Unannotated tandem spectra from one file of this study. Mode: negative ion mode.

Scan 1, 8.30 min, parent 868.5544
78.947   5
78.959   28
96.970   100
139.974   5
297.292   6
340.291   6
346.910   5
371.056   6
467.875   6
472.721   6
549.839   6

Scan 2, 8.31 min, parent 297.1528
94.072   1
111.105   1
176.936   14
183.012   2
297.153   100

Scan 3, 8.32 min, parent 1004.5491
78.959   15
87.931   15
96.970   100
277.725   17
365.121   15
730.099   17
915.331   18

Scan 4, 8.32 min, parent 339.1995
59.008   2
138.054   2
171.048   2
323.360   3
339.200   100

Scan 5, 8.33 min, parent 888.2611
78.959   18
96.970   5
152.996   30
223.002   17
241.012   70
242.016   5
259.022   6
283.264   93
284.268   20
297.038   9
305.249   100
306.252   26
315.050   4
419.257   19
420.260   5
581.311   18
582.316   5
599.321   4

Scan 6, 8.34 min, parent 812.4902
78.959   17
96.970   14
152.996   28
253.218   29
255.233   31
279.233   100
281.249   21
283.264   50
303.233   28
305.248   13
419.256   12
437.268   12
452.279   4
466.329   4
588.722   3
714.505   22
725.514   18
752.562   4

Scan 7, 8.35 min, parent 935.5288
67.909   6
88.114   6
89.959   6
94.114   7
96.960   43
152.996   9
241.014   21
255.232   35
260.226   7
283.263   17
581.308   12
613.598   10
788.615   8
837.554   100
838.569   11
903.983   9

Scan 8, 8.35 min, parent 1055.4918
98.969   4
101.925   4
241.012   6
255.233   18
283.265   13
419.257   7
477.929   5
581.311   5
718.709   5
837.554   100
957.030   5

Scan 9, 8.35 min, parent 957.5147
67.979   6
78.959   9
152.996   8
179.957   9
204.164   8
206.076   11
241.011   37
255.234   16
283.265   43
335.805   10
419.259   9
429.504   9
592.168   9
837.555   100

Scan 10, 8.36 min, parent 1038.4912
78.959   39
96.970   100
171.205   12
176.937   17
194.946   18
222.803   11
286.832   12
615.399   13
736.235   12
842.536   14

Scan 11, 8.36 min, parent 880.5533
69.951   6
78.959   31
96.970   100
101.119   7
500.369   7
552.489   8
861.602   7

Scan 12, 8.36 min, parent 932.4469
96.970   28
253.217   100
255.232   26
279.234   92
305.122   23
313.306   25
411.000   27
448.698   24
714.508   47
774.770   24
863.164   26

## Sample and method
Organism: Homo sapiens
Instrument: Thermo Q Exactive Orbitrap
Study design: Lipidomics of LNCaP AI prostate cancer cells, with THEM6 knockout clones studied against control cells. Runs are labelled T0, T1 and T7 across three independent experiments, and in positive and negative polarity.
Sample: extract: butanol-methanol (1:1); strain: LNCaP AI; material: LNCaP AI cells; method: negative polarity, reversed-phase C18; chromatography: Reversed phase; Acquity CSH C18 (100 x 2.1mm, 1.7um)
Study: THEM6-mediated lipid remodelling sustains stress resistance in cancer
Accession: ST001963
